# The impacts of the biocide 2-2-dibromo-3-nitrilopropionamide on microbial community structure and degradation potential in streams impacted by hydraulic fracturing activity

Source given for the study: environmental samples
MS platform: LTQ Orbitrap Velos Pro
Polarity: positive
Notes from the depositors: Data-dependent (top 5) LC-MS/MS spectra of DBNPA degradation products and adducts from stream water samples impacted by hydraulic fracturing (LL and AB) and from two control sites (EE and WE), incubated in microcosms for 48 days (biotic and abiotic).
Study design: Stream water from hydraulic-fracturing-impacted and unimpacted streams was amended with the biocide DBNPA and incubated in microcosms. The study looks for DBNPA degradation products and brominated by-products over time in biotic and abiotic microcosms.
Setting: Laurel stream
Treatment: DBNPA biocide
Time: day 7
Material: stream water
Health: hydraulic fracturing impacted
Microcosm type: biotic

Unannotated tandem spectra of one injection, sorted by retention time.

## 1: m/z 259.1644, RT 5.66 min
mz,intensity
114.091,16
128.071,7
224.128,4
241.155,43
242.139,100

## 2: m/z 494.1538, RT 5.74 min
mz,intensity
449.098,100
475.843,11
476.840,14

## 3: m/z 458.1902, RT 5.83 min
mz,intensity
130.875,2
135.036,2
139.837,2
297.901,2
341.853,2
396.127,6
409.665,2
412.231,2
413.135,10
414.138,100
440.880,37
441.872,15
455.348,2

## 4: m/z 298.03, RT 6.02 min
mz,intensity
75.976,4
103.971,5
131.909,5
136.903,5
140.071,8
146.876,5
172.169,4
173.800,5
185.216,5
213.013,5
213.839,5
218.989,100
220.037,5
248.956,5
253.099,5
253.128,68
253.165,10
254.933,5
279.897,38

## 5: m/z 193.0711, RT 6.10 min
mz,intensity
133.040,2
150.030,3
150.066,34
165.077,16
166.061,18
176.046,100

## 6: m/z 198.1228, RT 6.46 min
mz,intensity
58.059,3
64.928,4
69.023,4
75.011,3
85.076,5
91.918,4
94.002,3
95.904,4
110.932,4
111.092,99
112.053,4
119.917,4
130.952,4
137.107,7
138.988,3
154.134,100
155.118,8
156.915,4
180.113,5
180.150,15
181.097,39
193.234,4

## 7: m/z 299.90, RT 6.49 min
mz,intensity
138.055,3
140.071,26
177.986,3
217.981,10
218.989,97
219.979,10
219.992,6
220.987,100
254.848,9
271.874,4
271.910,8
281.895,78

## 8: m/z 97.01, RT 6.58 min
mz,intensity
60.986,3
78.997,100
97.008,12

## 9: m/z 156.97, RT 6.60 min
mz,intensity
120.024,58
138.034,5
138.964,100

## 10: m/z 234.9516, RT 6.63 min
mz,intensity
120.024,97
138.034,4
216.941,73
234.952,100

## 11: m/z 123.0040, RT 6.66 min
mz,intensity
104.993,62
120.024,100
123.004,38

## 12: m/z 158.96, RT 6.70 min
mz,intensity
106.992,6
116.976,4
118.008,6
120.024,87
132.024,5
136.018,3
138.034,6
140.953,100
150.034,3
158.963,91

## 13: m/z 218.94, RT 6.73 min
mz,intensity
120.024,82
138.034,7
200.920,32
200.932,60
218.943,100

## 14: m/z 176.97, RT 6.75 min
mz,intensity
106.029,2
120.024,100
133.040,4
138.034,11
148.050,11
158.998,2
159.034,5
161.014,5

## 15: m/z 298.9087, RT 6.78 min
mz,intensity
120.024,15
276.894,1
280.898,62
298.909,100

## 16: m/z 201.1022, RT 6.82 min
mz,intensity
108.044,64
115.992,3
120.024,100
134.003,4
135.005,2
138.034,4
155.003,25
156.948,2
158.963,3
160.000,2
173.014,24
174.033,7
182.922,4
182.971,11
182.998,6
183.034,3
183.113,3
183.982,7
184.076,6
191.025,3
191.924,3

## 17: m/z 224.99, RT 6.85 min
mz,intensity
98.096,3
120.024,39
183.963,3
201.974,3
202.957,3
206.917,3
206.975,100
215.947,3

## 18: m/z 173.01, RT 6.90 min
mz,intensity
111.044,2
120.024,100
129.024,3
131.992,3
138.034,4
154.861,5
155.003,76
155.070,9
173.014,67

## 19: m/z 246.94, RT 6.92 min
mz,intensity
120.024,31
228.927,59
246.937,100

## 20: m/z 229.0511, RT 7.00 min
mz,intensity
108.044,3
120.024,100
138.034,5
140.953,3
158.964,2
184.937,3
184.979,28
200.932,7
202.948,3
202.971,3
202.990,10
210.168,31
210.916,3
210.956,2
211.041,2
211.172,4
218.943,11
229.052,2

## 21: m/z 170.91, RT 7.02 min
mz,intensity
104.993,15
120.024,100
123.004,5
127.008,5
129.989,15
130.008,3
138.034,7
145.019,3
147.999,3
152.863,4
152.904,4

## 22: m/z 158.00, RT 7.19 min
mz,intensity
78.997,3
106.992,83
114.013,3
116.976,72
120.024,100
125.002,2
130.008,3
138.034,7
139.963,7
140.107,2

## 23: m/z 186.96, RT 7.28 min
mz,intensity
114.972,3
120.024,100
138.034,5
142.966,5
145.930,6
158.963,6
160.018,3
168.922,4
168.948,16
169.019,17
169.055,3
170.039,2
186.958,14

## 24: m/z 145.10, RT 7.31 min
mz,intensity
120.024,44
127.008,100
127.992,3
128.071,10
138.034,2

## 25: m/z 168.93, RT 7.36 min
mz,intensity
102.997,4
120.024,100
123.948,3
125.974,2
127.008,13
127.992,4
138.034,3
140.953,12
145.019,8
158.963,11

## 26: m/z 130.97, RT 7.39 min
mz,intensity
86.018,2
112.956,30
120.024,100
130.966,17

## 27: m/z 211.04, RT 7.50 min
mz,intensity
120.024,90
138.034,4
166.959,2
169.906,100
182.983,3
184.942,2
184.969,2
187.917,47
192.973,3
193.030,56
194.056,5
211.041,38

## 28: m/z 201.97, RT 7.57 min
mz,intensity
108.044,34
109.048,2
120.024,100
138.034,5
155.003,2
160.945,3
173.014,2
174.034,3
184.076,3
192.922,30

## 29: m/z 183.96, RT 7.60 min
mz,intensity
96.961,22
105.033,43
106.037,5
111.972,5
112.956,4
114.971,4
116.951,3
117.959,9
118.008,5
120.024,100
124.967,4
128.951,3
138.034,5
139.967,62
140.953,7
143.003,4
157.977,9
158.963,7
165.901,10
165.932,12
167.938,23
171.957,4

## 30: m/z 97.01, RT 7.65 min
mz,intensity
60.986,3
78.997,100
97.008,11

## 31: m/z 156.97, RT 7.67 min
mz,intensity
94.966,8
112.956,4
112.976,3
113.964,20
120.024,72
138.034,3
138.964,100

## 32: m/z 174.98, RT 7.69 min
mz,intensity
118.008,3
120.024,100
130.967,3
138.034,4
147.015,5
156.963,13
157.007,3
157.019,3
157.983,5
165.025,3

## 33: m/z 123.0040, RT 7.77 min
mz,intensity
104.993,22
120.024,100
123.004,13

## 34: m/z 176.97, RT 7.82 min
mz,intensity
120.024,100
121.101,6
132.988,2
133.008,9
133.040,4
135.117,2
138.034,8
144.942,5
148.051,8
149.039,10
153.947,12
158.961,7
158.974,3
159.117,4
161.014,3
162.952,5
176.972,4

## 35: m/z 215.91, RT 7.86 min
mz,intensity
120.024,100
138.034,3
197.901,7
198.009,11
198.034,9
203.925,3
206.975,4
212.930,2
215.912,5

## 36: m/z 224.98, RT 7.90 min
mz,intensity
98.096,3
105.033,5
120.024,56
138.034,2
143.118,4
147.044,5
181.921,4
206.917,35
206.975,100
207.149,7

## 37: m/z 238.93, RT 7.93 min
mz,intensity
120.024,100
138.034,5
155.003,7
173.014,10
193.030,4
195.930,4
197.901,55
210.986,3
211.041,3
211.990,3
214.005,2
215.912,34
220.919,15
220.990,3
221.909,3
222.970,4
238.929,16

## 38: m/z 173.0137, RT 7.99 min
mz,intensity
111.044,8
120.024,81
131.950,12
131.992,2
138.034,4
149.961,3
154.861,7
155.003,100
155.029,3
155.070,28
173.014,86

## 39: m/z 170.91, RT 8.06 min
mz,intensity
104.993,5
120.024,100
123.004,3
127.008,2
129.989,9
138.034,4
152.863,5
152.903,10

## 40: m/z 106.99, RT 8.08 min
mz,intensity
60.986,3
78.997,100
97.008,12

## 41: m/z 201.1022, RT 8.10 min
mz,intensity
108.044,54
120.024,100
134.003,3
138.034,4
155.003,18
156.948,3
158.963,3
159.946,3
170.998,2
173.014,15
174.033,3
182.970,3
182.998,4
183.035,2
183.982,4
184.076,6
191.925,6

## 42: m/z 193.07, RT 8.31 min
mz,intensity
120.024,18
150.066,22
165.077,9
166.061,61
176.045,100
178.911,4
187.917,2

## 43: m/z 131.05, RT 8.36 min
mz,intensity
86.018,2
89.940,3
112.956,100
120.024,45

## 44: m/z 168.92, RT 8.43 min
mz,intensity
120.024,100
123.948,3
125.974,8
127.008,4
138.034,5
140.953,13
141.066,12
142.008,4
145.019,3
158.963,11

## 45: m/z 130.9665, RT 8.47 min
mz,intensity
86.018,4
89.940,2
112.956,100
120.024,100
130.967,58

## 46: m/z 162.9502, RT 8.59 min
mz,intensity
119.944,10
120.024,100
120.948,7
138.034,2
145.930,18
146.908,2

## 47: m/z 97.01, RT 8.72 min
mz,intensity
60.987,3
78.997,100
97.008,11

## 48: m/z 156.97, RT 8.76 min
mz,intensity
94.966,21
112.956,3
112.976,6
113.018,2
113.964,11
116.944,3
120.024,100
122.972,4
126.955,2
138.964,85
139.075,3

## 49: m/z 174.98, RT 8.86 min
mz,intensity
115.943,3
120.024,100
130.966,5
138.034,3
143.944,2
152.950,5
156.963,12
157.007,2
157.101,3
157.983,3

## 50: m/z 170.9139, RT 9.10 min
mz,intensity
120.024,100
127.008,3
138.034,4
143.987,13
152.863,4
152.903,13
153.024,5
154.050,6
161.998,17
170.914,96

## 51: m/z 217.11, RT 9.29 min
mz,intensity
83.085,2
111.044,6
111.080,4
120.024,43
155.070,100
173.081,45
175.879,2
198.930,4
199.097,46

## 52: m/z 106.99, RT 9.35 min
mz,intensity
60.986,3
78.997,100
79.054,5
91.054,3
97.008,11

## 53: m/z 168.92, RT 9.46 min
mz,intensity
120.024,100
123.081,3
123.948,2
125.974,31
127.039,3
132.023,3
135.056,3
136.063,21
138.035,3
139.953,2
140.953,16
141.024,3
141.066,6
142.008,10
152.058,5
158.963,14
160.019,6

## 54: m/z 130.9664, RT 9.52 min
mz,intensity
89.940,3
112.956,89
120.024,100
130.966,55

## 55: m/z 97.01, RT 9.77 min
mz,intensity
60.986,2
78.997,100
97.008,13

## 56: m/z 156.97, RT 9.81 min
mz,intensity
94.966,24
111.081,2
112.956,3
112.976,6
113.964,20
115.939,2
116.944,2
120.024,100
122.972,5
126.956,4
129.070,3
138.034,4
138.964,78
139.075,4
139.111,3

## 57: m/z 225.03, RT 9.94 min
mz,intensity
98.096,54
98.984,3
105.033,28
120.024,100
127.050,2
138.034,3
140.107,6
143.118,2
147.044,30
180.139,3
181.990,3
194.938,3
196.133,18
198.149,7
206.867,2
206.917,9
206.975,33
206.986,12
207.149,16
208.133,27
216.048,3

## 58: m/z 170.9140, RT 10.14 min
mz,intensity
83.049,2
120.024,78
127.008,2
128.071,2
129.959,2
134.019,2
138.034,3
143.003,2
143.020,2
143.085,2
143.974,3
143.987,23
147.970,3
152.863,2
152.904,14
152.974,2
153.024,6
154.050,16
161.998,25
170.914,100

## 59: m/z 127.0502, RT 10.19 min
mz,intensity
84.044,100
100.039,4
109.040,22
109.065,4
110.024,2
120.024,26

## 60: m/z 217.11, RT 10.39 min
mz,intensity
111.044,5
111.080,4
120.024,25
155.070,100
173.081,45
190.009,2
197.014,3
198.931,2
198.976,4
199.018,10
199.097,46
